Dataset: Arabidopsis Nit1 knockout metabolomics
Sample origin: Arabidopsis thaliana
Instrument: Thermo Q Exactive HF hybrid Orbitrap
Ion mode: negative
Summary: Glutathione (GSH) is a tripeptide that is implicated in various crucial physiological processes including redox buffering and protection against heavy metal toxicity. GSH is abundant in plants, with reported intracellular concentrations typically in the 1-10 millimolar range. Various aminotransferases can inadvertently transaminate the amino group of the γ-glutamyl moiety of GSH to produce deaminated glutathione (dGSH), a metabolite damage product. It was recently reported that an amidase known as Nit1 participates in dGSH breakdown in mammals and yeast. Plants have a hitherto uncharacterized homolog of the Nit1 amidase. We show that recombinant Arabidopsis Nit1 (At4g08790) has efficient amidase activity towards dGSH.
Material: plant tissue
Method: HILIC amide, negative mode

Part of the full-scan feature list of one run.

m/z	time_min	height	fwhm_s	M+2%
336.8589	0.02	1.5e6	2	-
170.8700	0.02	4.1e5	10	-
126.8799	0.02	3.1e5	5	-
172.8671	0.02	2.9e5	8	-
102.9476	0.12	5.2e5	4	-
61.9871	0.15	4.1e6	2	-
119.9459	0.15	3.4e5	5	-
102.9476	0.16	4.3e5	13	-
164.8353	0.16	7.1e5	11	-
116.9274	0.20	2.5e5	8	-
112.9847	0.27	4.7e5	2	-
116.9274	0.30	2.9e5	6	-
92.9268	0.34	2.7e5	13	-
133.0132	0.36	2.7e5	3	-
61.9870	0.38	4.0e6	2	-
146.9650	0.39	1.0e6	17	-
92.9268	0.44	2.8e5	4	-
61.9871	0.45	4.1e6	3	-
144.9225	0.48	4.9e5	11	-
115.9196	0.49	6.0e5	6	-
259.8163	0.50	4.2e5	54	-
61.9870	0.53	4.2e6	2	-
144.9225	0.53	6.4e5	4	-
115.9196	0.54	6.8e5	3	-
61.9870	0.55	4.0e6	2	-
61.9870	0.55	4.2e6	3	-
101.9326	0.56	2.5e5	10	-
91.0024	0.57	1.7e6	32	-
132.8668	0.57	4.7e5	11	-
133.0132	0.57	2.7e5	8	-
128.0342	0.61	2.1e6	45	-
255.8223	0.61	1.2e6	36	-
257.8193	0.61	1.2e6	36	-
115.9196	0.61	7.9e5	5	-
119.9459	0.61	6.2e5	37	-
92.9268	0.61	3.2e5	11	-
133.0132	0.61	2.7e5	5	-
101.9325	0.64	2.6e5	2	-
115.9196	0.67	8.2e5	4	-
132.8668	0.68	4.2e5	3	-
165.0197	0.73	5.2e5	2	-
237.0166	0.73	3.7e5	2	-
101.9326	0.73	3.1e5	15	-
146.9650	0.74	1.1e6	14	-
116.9274	0.74	9.9e5	34	-
144.9225	0.74	9.3e5	24	-
115.9196	0.74	8.5e5	3	-
92.9268	0.74	3.0e5	20	-
162.9390	0.74	2.8e5	36	-
141.0196	0.75	2.0e6	2	-
239.0322	0.75	4.7e5	3	-
118.0035	0.75	1.5e6	2	-
161.0096	0.75	1.2e6	3	-
61.9870	0.76	4.3e6	3	-
109.9984	0.76	1.0e6	2	-
115.9196	0.76	7.6e5	5	-
116.0243	0.77	7.5e5	3	-
108.9854	0.78	9.4e5	2	-
144.0193	0.78	3.9e5	3	-
305.9429	0.78	2.9e5	2	-
117.0196	0.79	3.2e5	2	-
121.0032	0.79	3.0e5	2	-
183.9260	0.80	3.6e5	2	-
243.9632	0.80	3.2e5	2	-
118.0148	0.80	4.7e5	2	-
163.9473	0.82	3.6e6	2	8
132.0192	0.82	2.0e6	2	-
112.9981	0.82	5.4e5	2	-
83.9900	0.82	3.4e5	2	-
61.9870	0.83	3.6e6	4	-
119.9458	0.83	5.2e5	11	-
111.9851	0.83	3.0e5	2	-
195.9197	0.84	1.5e6	2	-
98.9545	0.85	1.1e6	2	-
168.0195	0.85	3.4e5	2	-
132.8668	0.86	4.2e5	7	-
101.9326	0.86	3.1e5	7	-
61.9870	0.87	3.6e6	2	-
98.9546	0.87	4.3e5	2	-
165.0400	0.88	4.3e5	4	-
115.9196	0.88	8.3e5	11	-
239.0596	0.88	4.4e5	3	-
313.0788	0.88	3.2e5	2	14
133.0131	0.89	2.6e5	4	-
89.0232	0.89	2.6e5	4	-
267.0512	0.91	2.9e5	2	-
227.8921	0.91	5.1e5	2	-
233.1546	0.91	4.6e5	2	-
109.9984	0.91	2.5e5	2	-
65.0132	0.92	2.6e6	2	-
458.1033	0.93	1.0e6	2	-
116.0243	0.94	1.2e6	2	-
118.0399	0.94	1.1e6	2	-
140.0244	0.94	4.9e5	3	-
142.0401	0.94	4.4e5	3	-
156.0558	0.94	2.5e5	3	-
164.0457	0.95	2.5e6	3	-
130.0400	0.95	2.3e6	3	-
195.8104	0.95	1.6e6	56	-
199.8045	0.95	9.5e5	57	20
144.0557	0.95	8.0e5	2	-
239.0596	0.95	7.2e5	3	-
239.1288	0.95	4.1e5	3	-
101.9326	0.95	3.6e5	10	-
153.8676	0.95	3.3e5	32	-
209.9487	0.95	2.6e5	2	-
100.9324	0.96	2.9e6	35	-
353.9100	0.96	9.1e5	2	31
132.8668	0.96	6.4e5	7	-
121.0396	0.96	2.5e6	2	-
197.8074	0.96	2.0e6	55	-
107.0239	0.96	1.5e6	2	-
133.0132	0.96	2.8e5	19	-
134.8936	0.96	2.8e5	11	-
417.0623	0.97	8.5e5	2	-
183.1020	0.97	3.2e5	2	-
169.0399	0.98	6.5e5	2	-
187.0507	0.99	8.5e5	2	-
108.0192	0.99	4.3e5	2	-
152.0278	1.00	2.0e6	2	-
66.0084	1.00	2.0e6	2	-
120.0556	1.00	6.8e5	1	-
88.9690	1.00	6.5e5	2	-
118.0399	1.00	4.7e5	6	-
321.2108	1.00	4.6e5	2	-
185.0172	1.00	4.3e5	2	-
212.0198	1.00	3.2e5	2	-
134.0349	1.00	9.9e5	3	-
267.1240	1.00	6.5e5	2	-
116.0243	1.00	6.2e5	3	-
211.0245	1.00	3.5e5	2	-
122.0348	1.00	2.8e5	2	-
307.1951	1.00	2.6e5	2	-
195.1021	1.01	6.2e5	2	-
151.1119	1.01	5.6e5	2	-
148.0506	1.01	4.9e5	3	-
239.0924	1.01	4.6e5	2	-
138.0121	1.01	4.0e5	2	-
146.0350	1.01	3.0e5	3	-
293.1795	1.02	2.5e6	2	4
106.0399	1.02	7.5e5	2	-
337.2057	1.02	5.0e5	2	-
132.8668	1.02	4.9e5	2	-
95.0238	1.02	4.0e5	1	-
335.9535	1.02	3.8e5	2	-
126.9296	1.02	3.7e5	2	-
126.8985	1.02	3.6e5	1	-
181.0500	1.02	3.4e5	2	-
268.9431	1.02	3.3e5	2	-
131.0007	1.02	2.5e5	2	-
109.0396	1.03	1.8e6	3	-
210.0082	1.03	1.8e6	2	14
138.0186	1.03	7.2e5	2	-
279.1636	1.03	6.0e5	2	-
92.0242	1.03	5.1e5	3	-
120.0192	1.03	3.1e5	3	-
126.8770	1.03	2.7e5	2	-
122.0348	1.04	2.3e6	2	-
95.0239	1.04	2.2e6	1	-
69.0081	1.04	3.3e5	2	-
155.8732	1.04	2.7e5	2	-
128.0342	1.05	1.9e6	2	-
309.1743	1.05	8.8e5	2	71
98.0235	1.05	7.8e5	2	-
218.8168	1.05	4.0e5	1	-
220.8139	1.05	4.0e5	1	-
111.9281	1.05	3.0e5	2	-
272.0059	1.05	1.9e6	2	-
112.9361	1.05	3.8e5	2	-
79.9560	1.05	3.7e5	2	-
353.0130	1.05	3.6e5	1	-
174.0553	1.05	3.5e5	4	-
119.0239	1.05	3.4e5	2	-
158.9240	1.06	3.5e6	2	-
178.8797	1.06	2.9e6	4	42
289.8320	1.06	2.1e6	2	-
138.9396	1.06	9.4e5	2	-
285.8409	1.06	8.3e5	2	-
231.8561	1.06	7.3e5	2	19
158.9002	1.06	5.9e5	2	-
200.8805	1.06	5.7e5	3	-
160.9198	1.06	4.9e5	2	-
227.8653	1.06	4.5e5	2	-
201.8760	1.06	4.2e5	3	-
154.9136	1.06	3.1e5	2	-
381.2319	1.06	2.9e5	2	-
142.9522	1.06	2.8e5	3	-
197.8860	1.06	2.8e5	2	-
155.9056	1.06	2.5e5	2	-
121.0283	1.07	2.8e6	2	-
162.9815	1.07	1.2e6	2	-
118.9914	1.07	1.1e6	2	-
307.9221	1.08	2.7e6	2	19
264.8300	1.08	2.1e6	2	-
206.8542	1.08	1.1e6	3	-
266.8267	1.08	8.8e5	2	-
353.2006	1.08	5.9e5	2	-
208.8507	1.08	3.9e5	3	-
150.0009	1.08	2.8e5	2	-
248.8593	1.08	2.6e5	3	-
241.8234	1.09	7.9e5	2	-
243.8204	1.09	4.7e5	2	-
301.8349	1.09	3.2e5	2	-
299.0345	1.10	1.2e6	3	5
183.8476	1.10	5.5e5	3	-
278.8286	1.10	3.7e5	2	-
185.8447	1.10	3.7e5	3	-
218.8169	1.10	3.5e5	3	-
220.8140	1.10	3.1e5	3	-
280.8256	1.10	2.8e5	2	-
339.2655	1.11	2.6e6	2	4
107.0239	1.11	1.7e6	2	10
402.2613	1.11	7.6e5	2	-
375.2423	1.11	4.5e5	2	32
211.0972	1.11	2.6e5	2	-
255.8223	1.12	9.9e5	3	-
257.8193	1.12	9.3e5	3	-
387.0517	1.12	8.6e5	2	-
115.9196	1.12	7.6e5	10	-
116.9274	1.12	7.6e5	7	-
119.9459	1.12	3.3e5	3	-
259.8164	1.12	3.2e5	3	-
155.8732	1.12	2.9e5	4	-
255.0543	1.12	2.6e5	1	-
101.0232	1.12	1.1e6	2	-
160.8412	1.12	8.9e5	4	95
213.0401	1.12	3.5e5	2	-
158.9777	1.12	3.4e5	2	-
209.9487	1.12	3.0e5	2	-
164.8353	1.12	2.5e5	3	-
106.0399	1.13	5.0e5	2	-
187.8604	1.13	4.6e5	3	-
120.0556	1.13	3.4e5	2	-
397.2269	1.13	3.0e5	2	-
189.8574	1.13	2.8e5	3	-
267.1605	1.13	2.7e5	2	-
311.1690	1.14	9.4e5	3	-
84.0077	1.14	6.8e5	2	-
271.2282	1.14	4.4e5	2	-
92.0242	1.14	3.3e5	2	-
136.0394	1.14	2.6e5	2	-
84.0078	1.16	4.2e6	1	-
146.9957	1.16	4.2e5	2	-
72.9918	1.16	2.8e6	2	-
149.9679	1.16	1.5e6	2	-
99.0076	1.16	1.4e6	2	-
162.9021	1.16	1.3e6	2	-
115.0025	1.16	1.1e6	2	-
164.8991	1.16	8.0e5	2	-
154.9977	1.16	5.5e5	2	-
89.0232	1.16	5.4e5	4	-
259.0033	1.16	4.4e5	2	-
61.9870	1.17	4.3e6	2	-
200.0196	1.17	3.4e6	2	-
197.8074	1.17	1.9e6	7	48
195.8104	1.17	1.6e6	7	-
145.0133	1.17	5.8e5	2	-
258.0443	1.17	5.4e5	2	-
132.8668	1.17	4.2e5	5	-
185.0813	1.17	4.2e5	3	-
139.0220	1.17	3.2e5	2	-
297.1532	1.17	3.1e5	3	-
134.8936	1.17	2.6e5	16	-
208.9692	1.19	2.8e6	2	-
419.0673	1.19	6.0e5	2	-
134.8639	1.19	2.8e5	6	-
168.9627	1.19	2.8e5	2	-
249.0802	1.19	2.7e5	6	-
129.0546	1.19	2.6e5	3	-
108.0191	1.20	1.3e6	2	-
144.9224	1.20	7.7e5	5	-
255.8223	1.20	7.5e5	2	-
257.8193	1.20	7.4e5	4	-
187.8604	1.20	6.2e5	2	-
68.0129	1.20	4.4e5	9	-
189.8574	1.20	3.6e5	2	-
101.9326	1.20	3.2e5	11	-
257.1759	1.20	2.7e5	2	-
259.8163	1.20	2.7e5	2	-
239.1149	1.20	2.7e5	2	-
414.0513	1.20	4.6e5	2	-
151.0391	1.20	4.4e5	2	-
173.1176	1.20	3.5e5	2	-
370.0701	1.20	3.0e5	1	-
270.2077	1.21	4.3e5	2	-
171.0655	1.21	3.6e5	2	-
462.0059	1.22	2.7e6	2	-
327.9324	1.22	1.8e6	2	-
334.0935	1.22	3.5e5	3	-
243.1600	1.22	3.3e5	2	-
381.9433	1.22	2.9e5	1	-
169.0399	1.22	2.8e5	3	-
226.8300	1.23	3.4e6	2	-
276.7993	1.23	3.1e6	2	-
380.7141	1.23	3.1e6	2	-
316.7391	1.23	2.2e6	3	-
563.5539	1.23	2.0e6	2	-
344.7134	1.23	1.6e6	2	-
327.9067	1.23	1.6e6	2	-
337.7400	1.23	1.1e6	2	-
438.6495	1.23	1.1e6	2	-
471.6181	1.23	1.0e6	2	-
318.7373	1.23	9.5e5	3	-
245.8041	1.23	6.9e5	2	-
439.6936	1.23	5.9e5	2	-
255.8330	1.23	5.1e5	2	-
473.6150	1.23	4.1e5	2	-
296.9531	1.23	3.9e5	2	-
227.8301	1.23	3.9e5	2	-
371.8723	1.23	3.3e5	2	-
313.8388	1.23	3.0e5	2	-
318.9321	1.23	2.6e5	3	-
198.0038	1.24	1.8e6	2	-
213.9634	1.24	6.3e5	2	-
346.7106	1.24	5.8e5	2	-
253.8095	1.24	5.5e5	2	-
379.6823	1.24	5.4e5	3	-
381.6794	1.24	4.4e5	3	-
623.3455	1.24	3.0e5	2	-
371.7323	1.24	2.8e5	2	-
461.0628	1.24	2.5e5	2	-
163.8964	1.24	2.5e5	2	-
637.3613	1.24	2.5e5	2	-
100.9324	1.24	2.8e6	11	-
196.9756	1.24	1.1e6	2	-
252.7776	1.24	7.4e5	2	-
187.0242	1.24	4.8e5	3	-
347.7579	1.24	4.7e5	3	-
187.0507	1.24	4.6e5	2	-
279.7968	1.24	4.0e5	3	-
170.9749	1.24	3.8e5	2	-
398.9584	1.24	3.7e5	2	-
349.7549	1.24	2.6e5	2	-
137.8970	1.24	2.5e5	1	-
101.0232	1.25	2.9e6	3	-
128.0342	1.25	2.3e6	19	-
293.0703	1.25	1.7e6	2	-
167.0375	1.25	9.4e5	2	-
171.0655	1.25	7.1e5	2	-
229.1443	1.25	6.7e5	2	-
255.8222	1.25	5.3e5	2	-
289.7438	1.25	5.1e5	2	-
287.7468	1.25	4.6e5	2	-
224.8032	1.25	2.8e5	7	-
314.0132	1.26	5.0e5	2	-
251.0959	1.26	3.5e5	2	-
177.0397	1.26	2.8e5	3	-
299.9190	1.26	2.6e5	2	-
160.0394	1.26	2.5e5	2	-
248.9604	1.27	2.1e6	2	-
215.0193	1.27	1.6e6	2	-
329.0129	1.27	8.7e5	2	-
261.0254	1.27	8.0e5	2	-
289.0203	1.27	2.8e5	3	-
495.0762	1.27	2.7e6	2	-
100.9325	1.27	1.6e6	2	-
185.0350	1.27	1.3e6	2	-
291.0911	1.27	9.0e5	2	-
96.0079	1.27	2.6e5	2	-
115.0389	1.28	6.1e5	2	-
508.9952	1.28	4.6e5	2	-
819.5283	1.28	4.6e5	2	-
129.0182	1.29	4.2e6	2	-
417.0598	1.29	2.8e6	2	26
133.9907	1.29	2.1e6	2	-
139.0390	1.29	1.7e6	2	-
444.0786	1.29	1.5e6	2	-
173.0084	1.29	1.5e6	2	-
99.0075	1.29	1.3e6	2	-
111.0076	1.29	8.8e5	2	-
215.1286	1.29	7.7e5	2	-
300.9216	1.29	7.5e5	2	-
85.0282	1.29	6.6e5	2	-
127.0390	1.29	6.1e5	4	-
427.0884	1.29	5.8e5	2	-
169.0498	1.29	4.8e5	3	-
169.0135	1.29	4.5e5	2	-
71.0125	1.29	3.7e5	2	-
193.0500	1.29	3.5e5	2	-
165.0218	1.29	3.4e5	2	-
198.0403	1.29	3.3e5	2	-
416.1928	1.29	3.2e5	2	-
333.8511	1.29	2.5e5	1	-
236.0047	1.29	2.6e6	2	-
151.0391	1.29	2.6e6	2	-
91.0024	1.29	1.9e6	10	-
791.4970	1.29	1.8e6	2	16
221.0452	1.29	1.8e6	2	-
210.9825	1.29	1.7e6	2	-
395.0622	1.29	8.8e5	2	-
177.9995	1.29	7.4e5	2	-
122.0349	1.30	1.0e6	2	-
229.0352	1.30	9.0e5	2	-
265.0123	1.30	4.0e5	2	-
138.0187	1.30	3.7e5	3	-
279.1240	1.30	2.8e5	2	-
292.0314	1.30	2.6e5	2	-
781.4682	1.30	2.6e5	2	41
343.0286	1.30	2.6e5	2	-
100.9324	1.31	2.1e6	5	-
